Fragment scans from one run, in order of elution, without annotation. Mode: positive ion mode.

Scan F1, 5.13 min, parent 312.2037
{"productMz": [91.0409,117.0522,132.0347,146.0561,147.0623,154.0403,158.0569,159.0614,160.0481,170.0901,172.0744,173.0038,174.0538,175.0593,176.0656,186.0540,187.0532,188.0687,189.0675,198.0867,199.0655,200.0769,202.0838,203.0566,209.0845,211.0540,214.0957,224.0933,226.0879,227.0899,245.1057,258.1501,263.1179,294.8664,310.2149,312.2007], "height": [6,7,6,23,20,8,6,28,6,9,6,6,27,100,17,8,10,54,6,9,18,6,11,6,14,6,6,6,9,10,21,7,8,6,10,23]}

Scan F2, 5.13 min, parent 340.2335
{"productMz": [110.0561,130.0571,146.0564,159.0625,160.0748,162.0486,171.0584,172.0660,173.1062,177.0686,183.0630,184.0753,185.0794,186.0805,188.0833,190.0290,196.1053,198.1010,200.0654,202.0699,214.0836,224.0506,225.1155,226.1112,228.0996,238.1270,244.1409,252.1330,256.1365,268.1797,322.2118,324.2313], "height": [27,21,36,100,43,67,40,48,20,23,81,46,41,66,25,29,33,23,19,29,50,22,24,25,20,19,23,21,27,22,34,50]}

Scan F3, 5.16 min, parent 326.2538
{"productMz": [158.0568,159.0658,160.0717,168.0798,172.0734,173.0771,183.0653,184.0735,185.0803,186.0867,198.0900,199.0970,200.1041,210.0898,214.1242,324.2346,326.2501], "height": [1,15,4,2,32,10,3,14,6,5,18,3,3,1,2,40,100]}

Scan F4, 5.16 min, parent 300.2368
{"productMz": [102.9325,115.0469,135.1141,146.0492,147.0595,155.1373,156.1791,159.0628,160.0608,172.0726,173.0791,174.0449,175.0639,176.0662,183.9191,184.0719,185.0774,186.0757,198.0868,200.0739,202.1217,203.1016,212.1016,217.9997,227.0322,228.1431,242.1529,295.1728,298.2177,298.3507,300.2334], "height": [2,2,2,3,3,2,1,10,4,17,6,2,3,2,2,19,8,2,3,2,2,2,2,1,1,1,2,1,28,2,100]}

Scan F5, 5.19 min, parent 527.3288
{"productMz": [98.9678,111.0412,137.1220,169.0428,175.0553,187.0565,196.0686,209.0858,211.1301,212.1326,263.1203,329.1440,353.9395,357.1913,358.1967,381.2633,382.2639,383.2623,386.2046,412.2193,431.7932,433.2514,527.3217], "height": [3,3,3,14,3,10,3,3,50,5,3,3,3,58,9,79,18,2,3,3,3,4,100]}

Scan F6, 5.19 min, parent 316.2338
{"productMz": [91.0433,111.0345,120.0713,132.0381,133.0472,138.9944,140.8494,146.0550,146.1078,147.0618,158.0546,159.0612,160.0414,162.0491,170.0898,172.0715,174.0511,175.0579,176.0603,184.0694,186.0860,187.0892,188.0641,189.0793,190.0873,200.0771,202.0853,216.0958,226.1204,228.1390,244.1305,245.1051,267.2406,268.2001,298.2159,314.2136], "height": [4,4,4,6,4,5,4,13,5,9,6,43,9,23,5,15,10,65,20,4,9,5,38,9,4,5,13,7,5,5,10,10,5,6,15,100]}

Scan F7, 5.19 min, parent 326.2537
{"productMz": [159.0656,160.0712,172.0714,173.0757,174.0788,183.0621,184.0719,185.0771,186.0930,198.0890,199.0951,211.0925,212.1078,214.1198,225.1102,284.2305,324.2344], "height": [40,16,73,17,5,8,31,15,8,37,22,3,7,5,5,3,100]}

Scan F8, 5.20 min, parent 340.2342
{"productMz": [95.0776,97.0492,153.1175,156.0833,159.0632,160.0712,162.0484,172.0737,175.0550,176.0675,177.0768,183.0667,184.0687,185.0830,186.0904,188.0700,190.0814,196.0698,198.0908,199.0974,201.0929,209.0858,210.0949,211.0966,212.1059,225.1151,226.1145,230.1151,240.1334,243.1654,244.1398,266.1538,272.1605,280.1885,298.2357,324.2394], "height": [14,14,10,12,100,38,40,76,35,20,11,19,72,14,34,13,15,44,44,26,12,12,10,10,23,10,16,10,20,10,15,21,12,10,13,27]}

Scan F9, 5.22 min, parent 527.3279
{"productMz": [85.0126,135.1141,169.0402,171.1363,183.0698,187.0556,211.1278,212.1374,221.0976,229.1501,245.0280,245.1044,248.2212,260.1715,263.1203,268.1796,270.1875,290.1569,302.1898,313.0858,322.8871,339.8491,357.1901,358.1906,359.1875,364.2669,381.2622,382.2625,397.1924,415.2277,423.0178,435.1911,445.2477,451.2393,518.8601,527.3218], "height": [3,3,7,4,3,9,63,5,6,3,3,4,3,6,6,4,5,4,3,3,3,4,59,4,5,3,53,18,3,3,3,3,5,3,5,100]}

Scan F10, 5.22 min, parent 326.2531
{"productMz": [159.0632,160.0700,168.0772,172.0720,173.0766,183.0715,184.0723,185.0809,186.0887,187.0869,189.0811,198.0880,199.0942,210.0963,211.0959,212.1065,214.1179,224.1028,296.2031,310.0406,324.2350,326.2489], "height": [17,6,6,27,13,3,15,6,6,2,2,12,5,2,2,3,2,2,2,2,56,100]}

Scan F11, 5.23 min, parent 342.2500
{"productMz": [105.0256,145.0565,153.0168,158.0562,159.0639,160.0666,162.0486,169.0773,172.0725,173.0876,174.0533,175.0608,183.0644,184.0740,185.0846,186.0875,188.0662,189.0728,191.0232,196.0689,198.0859,199.0667,200.1093,212.1109,226.1111,230.1063,238.1446,240.1337,242.1629,244.1338,300.2759,314.2185,315.2249,324.2371,325.2463,340.2291], "height": [8,11,11,14,88,12,18,9,100,12,11,18,10,9,9,31,16,17,16,11,28,15,17,18,11,17,14,12,10,31,11,9,9,30,13,36]}

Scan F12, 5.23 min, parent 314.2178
{"productMz": [83.0606,91.0409,124.9895,146.0541,149.0140,159.0637,162.0486,170.0900,172.0694,174.0520,175.0601,176.0595,184.1094,185.0794,186.0607,187.0539,188.0677,188.2144,189.0736,192.0642,193.1434,198.0912,199.0883,200.0699,202.0855,207.0541,212.0698,221.0881,223.0639,226.0986,227.1059,245.1045,246.1268,306.6940,312.1962,314.2144], "height": [7,6,6,27,12,6,7,10,7,41,49,23,6,6,16,19,57,7,18,7,7,6,6,16,15,8,7,10,6,6,8,19,6,6,42,100]}

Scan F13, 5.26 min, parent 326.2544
{"productMz": [159.0643,160.0700,168.0784,172.0727,173.0784,182.0939,183.0655,184.0725,185.0802,186.0890,198.0898,199.0938,200.1034,212.1067,224.1076,225.1146,324.2344,326.2505], "height": [15,7,2,43,10,1,6,14,8,5,19,3,1,2,1,2,38,100]}

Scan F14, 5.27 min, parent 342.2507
{"productMz": [93.0594,117.0523,132.0421,146.0642,153.1242,158.0570,159.0653,160.0709,162.0569,172.0711,173.0767,174.0711,175.0548,175.1349,176.0649,186.0866,188.0748,196.0860,198.1034,200.1115,202.0767,212.1074,214.1095,216.1031,228.1358,230.1163,242.1532,244.1418,254.1717,301.1385,314.2076,324.2402,325.2397,326.2405,335.2356,340.2310], "height": [24,28,19,23,18,51,94,40,18,100,42,25,19,17,19,20,16,19,21,20,19,16,18,27,27,22,24,21,16,41,16,26,18,19,23,44]}

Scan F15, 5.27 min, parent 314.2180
{"productMz": [109.0953,110.9676,132.0348,146.0543,147.0552,149.0142,158.0410,159.0645,160.0738,161.0398,162.0569,163.0403,169.0692,170.0985,172.0700,174.0533,175.0567,176.0641,184.0751,185.0536,186.0606,188.0672,189.0715,199.0616,200.0994,202.0837,207.0544,210.0830,212.0648,214.0815,216.0937,230.1163,245.1020,263.1270,264.1141,312.2155], "height": [8,9,9,15,17,7,7,25,18,7,10,9,8,11,13,31,100,12,7,8,11,80,8,7,12,15,13,7,7,8,10,7,26,11,18,28]}

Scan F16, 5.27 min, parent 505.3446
{"productMz": [95.0721,97.0549,107.0783,111.1104,135.1105,153.1234,154.1257,171.1352,172.1380], "height": [4,6,4,4,38,100,11,54,5]}

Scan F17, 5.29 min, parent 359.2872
{"productMz": [67.0445,69.0572,73.0457,79.0377,81.0569,84.0865,91.0410,93.0629,94.0645,95.0793,96.0751,97.0511,107.0740,108.0790,109.0954,111.0751,112.1122,113.0863,115.0707,129.1284,135.1104,136.1091,153.1232,154.1254,161.0119,171.1335,297.1038], "height": [6,13,9,17,7,7,8,12,8,6,11,32,24,8,19,7,6,9,8,5,38,8,100,27,7,15,5]}

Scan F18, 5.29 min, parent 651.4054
{"productMz": [83.0666,85.0186,96.0785,97.0620,107.0806,111.0751,113.0863,117.0454,125.0895,127.1081,129.0487,135.1100,153.1227,153.1984,154.1229,157.0489,159.0684,160.1153,165.0487,169.0527,170.9643,171.1341,172.1415,173.0124,184.0665,189.1405,201.0692,211.1006,239.0882,293.1181,302.1681,324.2176,391.3711,649.4527], "height": [6,5,6,7,5,6,7,6,5,5,6,28,83,4,5,5,8,5,4,5,5,100,22,6,6,6,7,5,19,5,6,6,5,9]}

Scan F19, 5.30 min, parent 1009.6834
{"productMz": [129.0495,135.1095,147.0627,153.1232,154.1254,171.1355,172.1391,189.1462,190.1498,239.0922,257.1041,275.1122,293.1235,341.2712,359.2811,360.2859], "height": [5,10,5,55,7,100,12,40,4,5,6,7,12,14,21,5]}

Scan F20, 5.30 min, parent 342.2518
{"productMz": [107.0740,118.0545,132.0348,158.0574,159.0632,160.0669,162.0488,172.0716,173.0806,174.9968,175.0582,176.0693,184.0782,186.0868,188.0731,190.0996,198.0862,198.9993,199.0977,200.1056,204.1025,205.0689,210.0831,214.1119,228.1444,229.1408,230.1145,231.1134,240.1380,244.1312,254.1515,296.1926,324.2381,327.1393,340.2493,342.2469], "height": [2,3,2,2,37,3,8,19,2,3,7,4,5,17,2,3,4,3,3,4,2,3,3,8,4,2,4,2,2,4,2,2,13,4,2,100]}

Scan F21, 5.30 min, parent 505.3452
{"productMz": [97.0530,111.1054,135.1103,136.1151,153.1243,154.1247,171.1352,172.1392], "height": [4,7,29,4,100,11,44,4]}

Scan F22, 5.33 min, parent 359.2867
{"productMz": [69.0531,71.0327,71.0703,83.0781,93.0576,95.0718,97.0535,101.0520,105.0582,107.0779,109.0906,110.0962,111.0707,129.1209,135.1095,153.1230,154.1245,171.1343,172.1328,222.1508,282.2849,323.1504], "height": [9,10,9,9,32,14,65,24,10,18,11,9,12,13,100,73,21,22,6,6,8,14]}

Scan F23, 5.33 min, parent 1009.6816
{"productMz": [111.0354,129.0489,135.1087,153.1228,154.1263,171.1343,172.1387,189.1465,239.0931,257.1053,275.1128,293.1217,323.2578,341.2697,359.2792,360.2888], "height": [5,3,14,63,9,100,12,31,6,4,4,15,4,11,17,4]}

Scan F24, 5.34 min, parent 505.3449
{"productMz": [85.0152,93.0575,97.0536,107.0762,109.0936,111.1060,135.1098,153.1225,154.1270,163.1437,171.1349,172.1367], "height": [3,5,4,6,4,6,33,100,9,6,43,5]}

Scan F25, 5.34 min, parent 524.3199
{"productMz": [97.0567,111.0682,128.9833,135.1141,146.0794,149.0061,153.1247,154.1226,171.1382,171.2183,172.1379,183.0902,183.9969,185.0880,187.0529,199.0793,211.1295,221.0312,245.1100,258.1500,270.1769,301.1380,303.0989,305.1554,317.1288,329.1592,354.0837,357.1874,374.1584,381.2640,382.2693,391.1686,409.1629,415.2292,452.8247,476.2873], "height": [8,8,6,6,6,7,16,6,39,8,8,8,8,8,6,8,88,7,13,8,6,6,8,10,8,6,6,79,6,100,6,7,6,9,10,8]}

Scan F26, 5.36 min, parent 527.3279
{"productMz": [161.1246,169.0414,171.1378,175.0721,187.0528,193.1165,211.1292,242.1483,249.1039,266.1519,269.0986,270.1871,278.0597,287.1305,300.0713,301.0934,313.1251,316.2324,352.2589,357.1881,358.1971,359.2232,363.1845,366.1300,371.1475,377.8205,381.2599,382.2743,406.0952,486.2986,509.3271,525.3162,527.3208], "height": [10,13,8,6,9,5,54,6,6,7,4,5,7,6,6,7,8,6,9,48,11,5,7,4,5,8,100,14,6,8,4,4,80]}

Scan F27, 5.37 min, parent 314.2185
{"productMz": [120.0364,121.0372,122.0421,123.0513,130.0569,132.0711,133.0472,146.0531,148.0408,168.0788,170.0913,172.0777,173.0729,174.0455,175.0588,176.0633,177.0343,184.0687,185.0882,186.0548,188.0713,189.0760,198.0881,199.0671,201.0791,208.0732,226.1108,227.0881,228.1049,230.1156,245.1014,257.0652,268.2086,272.1879,279.2301,312.2295], "height": [13,17,6,8,7,8,10,17,7,9,35,9,6,30,100,26,9,8,7,33,28,21,17,11,6,8,6,21,7,6,11,7,17,7,7,43]}

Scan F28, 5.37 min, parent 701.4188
{"productMz": [153.1270,157.0484,169.0421,171.0638,180.1435,189.0721,211.1299,239.1616,281.1353,288.2054,315.1063,316.1078,333.1215,334.1735,340.1424,340.2247,357.1845,396.2016,396.7600,404.2989,409.2949,410.2901,416.1497,425.2093,429.2275,503.2480,504.2510,531.2781,533.2696,555.3649,556.3413,593.1068,610.2890,611.3444,699.3573,701.4100], "height": [6,7,6,8,7,9,24,7,7,8,76,20,19,7,9,11,8,7,12,6,91,18,6,6,6,34,14,13,6,15,10,10,6,6,6,100]}

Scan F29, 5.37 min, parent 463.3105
{"productMz": [188.0917,337.2099,378.2418,427.2490,460.3695], "height": [45,100,48,50,50]}

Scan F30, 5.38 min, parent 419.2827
{"productMz": [95.0748,128.9832,235.1223,248.9746,249.9612,261.1591,274.9888,283.1527,289.0077,290.0153,293.1342,308.0199,333.1722,333.9935,356.1252,376.9661], "height": [90,60,71,64,57,69,67,45,55,48,100,79,90,57,67,52]}

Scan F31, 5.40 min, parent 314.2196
{"productMz": [127.0002,134.0493,145.0873,146.0528,158.0626,159.0627,161.0440,170.0948,172.0744,175.0572,176.0597,182.0912,184.1095,185.0761,186.0500,187.0597,188.0666,189.0760,190.0818,192.0642,200.0659,202.0818,212.0832,226.1687,227.0515,232.0928,239.0879,255.1480,272.1609,277.1681,281.0442,287.2221,295.2058,296.2032,312.2087,314.2183], "height": [7,7,7,12,8,20,8,7,6,58,20,11,7,7,26,14,59,10,8,7,5,16,5,5,6,5,6,8,7,10,7,6,6,9,15,100]}

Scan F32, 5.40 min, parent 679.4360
{"productMz": [83.0723,85.0175,95.0377,97.0516,107.0811,109.0886,111.0730,113.0466,125.0938,129.0452,135.1077,147.0614,153.0495,153.1218,154.1247,163.1434,164.1464,171.0628,171.1347,172.1339,181.1558,182.1592,189.1467,193.0815,199.1673,200.1700,201.0747,217.1785,221.0788,231.2100,239.0908,257.1059,275.1151,276.1185,293.1231,339.3911], "height": [6,8,5,8,4,8,6,7,4,8,18,9,15,100,5,52,12,4,58,9,95,12,5,7,97,8,6,4,4,3,20,6,15,4,17,4]}

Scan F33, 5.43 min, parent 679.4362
{"productMz": [71.0327,85.0156,85.0557,97.0544,109.0900,111.0341,123.1058,129.0466,135.1093,139.1390,143.0979,147.0595,153.0484,153.1227,154.1290,157.0420,163.1438,164.1466,165.0896,171.0602,171.1356,172.1358,181.1544,182.1566,189.1426,195.0638,199.0641,199.1682,200.1716,201.0745,213.0726,217.1813,239.0924,257.1039,275.1136,293.1250], "height": [3,6,3,8,6,7,4,16,23,3,4,10,14,74,10,7,59,6,3,10,71,12,100,9,17,4,4,97,13,9,4,7,20,7,21,12]}

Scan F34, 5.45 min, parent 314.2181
{"productMz": [133.0475,146.0530,147.0596,157.0807,159.0683,161.0441,170.0569,174.0520,175.0587,176.0607,182.0654,186.0475,188.0723,189.0725,202.0838,213.0777,216.1030,218.1129,219.1119,226.0921,246.7674,258.2220,272.1790,308.1807,312.1970,314.2138], "height": [5,10,12,4,4,5,7,12,32,9,4,28,16,7,9,7,8,5,5,7,8,6,6,4,14,100]}

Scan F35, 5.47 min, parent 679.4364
{"productMz": [81.0567,85.0890,99.0249,107.0804,111.0346,123.1080,125.0892,128.1088,129.0477,135.1097,137.0440,143.1074,152.0798,153.0476,153.1216,154.1260,157.0486,163.1419,164.1428,171.0604,171.1358,173.1462,181.1546,199.1681,200.1687,209.1874,217.1760,219.1777,239.1003,257.1001,275.1108,283.2710,307.1516,352.2868,381.2854,677.4735], "height": [8,9,7,11,19,6,6,10,7,16,6,11,8,23,56,13,14,31,9,16,59,8,97,100,6,6,7,8,18,6,15,7,8,9,7,7]}

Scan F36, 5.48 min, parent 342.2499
{"productMz": [132.0419,133.0988,134.0861,145.0411,147.0749,148.0661,159.0600,172.0659,175.0618,176.0689,184.0796,186.0565,188.0637,189.0723,198.0958,199.1011,200.0608,201.1080,212.0923,216.0933,230.1159,256.1669,260.1302,263.1201,268.1586,282.1778,324.2331,340.2663,342.2459], "height": [6,9,12,6,11,8,8,12,19,7,9,7,14,8,9,6,6,7,6,7,8,9,6,7,6,6,8,29,100]}

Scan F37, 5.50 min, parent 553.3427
{"productMz": [153.0087,159.0680,170.0399,174.0531,185.0098,187.0611,188.0655,211.1287,229.1378,233.2884,239.1637,245.1175,263.0579,270.1558,286.1674,291.1998,300.2093,308.1576,327.0922,353.1125,357.1909,358.1891,359.1898,360.3235,383.2042,385.2282,391.1557,399.2525,407.2777,408.2801,409.2861,424.2242,444.0107,449.7506,536.0739,538.3638], "height": [9,7,7,6,7,9,7,83,10,9,10,7,8,7,13,9,7,7,7,6,70,9,8,11,17,12,9,7,100,31,14,7,12,7,8,9]}

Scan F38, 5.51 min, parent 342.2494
{"productMz": [130.0569,142.0548,146.0484,159.0631,171.0555,173.0790,174.0531,175.0578,185.0965,186.0517,187.0939,188.0721,190.0814,196.0865,197.9385,215.1478,226.1204,272.1500,284.1619,322.3600,340.2306], "height": [55,47,32,47,34,39,100,100,32,47,39,55,40,39,39,35,50,35,35,40,76]}

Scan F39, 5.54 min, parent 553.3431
{"productMz": [153.1273,163.1460,169.0377,210.0829,211.1287,212.1372,213.1428,215.1109,221.0314,225.0677,227.1380,237.1503,239.1668,244.1310,270.1916,273.1187,281.2153,286.1808,305.1303,312.0756,315.2251,322.2347,329.0786,357.1903,358.1959,385.2173,389.2678,398.0951,407.2775,408.2724,409.3010,410.3017,427.2367,441.2457,461.0956,553.3363], "height": [7,3,8,3,50,5,6,7,4,5,5,4,7,4,3,5,4,4,10,5,5,5,4,90,13,8,4,4,79,7,24,4,3,3,3,100]}

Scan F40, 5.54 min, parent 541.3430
{"productMz": [162.0487,187.0620,197.1147,199.1064,211.1267,225.1458,226.1272,261.1287,268.1693,281.0657,287.1813,288.1952,315.1884,327.1044,357.1885,358.1979,371.2053,372.1985,388.2624,394.1245,395.2744,420.1912,428.2254,433.4778,437.2148,464.2351,538.3295,539.3655,541.3361], "height": [12,9,10,11,43,27,11,11,10,9,10,10,12,11,52,9,29,12,9,12,100,14,11,16,12,10,5,9,89]}

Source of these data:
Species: Pseudomonas aeruginosa
MS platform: microTOF LC
Strain: PA14
Genotype: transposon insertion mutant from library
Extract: ethyl acetate/methanol
Study: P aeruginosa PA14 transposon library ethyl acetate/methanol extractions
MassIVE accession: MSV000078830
